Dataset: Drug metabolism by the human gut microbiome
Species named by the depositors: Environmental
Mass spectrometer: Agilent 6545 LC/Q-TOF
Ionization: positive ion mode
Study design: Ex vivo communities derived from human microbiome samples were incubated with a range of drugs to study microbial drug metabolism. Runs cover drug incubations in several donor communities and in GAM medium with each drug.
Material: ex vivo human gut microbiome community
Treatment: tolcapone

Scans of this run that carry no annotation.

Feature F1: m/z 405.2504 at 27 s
147.836 [47] | 178.808 [59] | 247.756 [47] | 254.008 [100] | 303.129 [70]

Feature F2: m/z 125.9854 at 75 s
102.966 [100] | 103.005 [7] | 103.023 [3] | 107.617 [7] | 120.818 [6] | 121.168 [6]

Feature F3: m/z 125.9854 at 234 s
100.935 [97] | 103.057 [100] | 103.068 [26]

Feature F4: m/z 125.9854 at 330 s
100.957 [100] | 100.977 [3] | 103.053 [31] | 103.065 [7] | 108.964 [25]

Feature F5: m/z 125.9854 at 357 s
102.966 [48] | 102.973 [19] | 112.101 [100] | 112.108 [23] | 122.949 [46]

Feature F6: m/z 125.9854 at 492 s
106.388 [100]

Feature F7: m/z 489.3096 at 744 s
109.099 [2] | 265.059 [9] | 321.089 [5] | 321.123 [21] | 322.126 [5] | 377.108 [2] | 377.185 [100] | 378.190 [30] | 379.188 [6] | 433.246 [40] | 434.203 [3] | 434.250 [18] | 435.246 [3] | 489.307 [9]

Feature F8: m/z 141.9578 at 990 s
100.075 [2] | 100.931 [49] | 101.950 [3] | 102.001 [3] | 102.014 [15] | 102.023 [2] | 102.923 [3] | 102.938 [3] | 103.952 [2] | 103.960 [5] | 104.008 [100] | 106.942 [4] | 118.944 [2] | 124.956 [3]

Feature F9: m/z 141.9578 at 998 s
100.932 [46] | 100.955 [4] | 101.949 [2] | 102.013 [17] | 103.953 [6] | 104.009 [100] | 104.029 [4] | 105.011 [4]
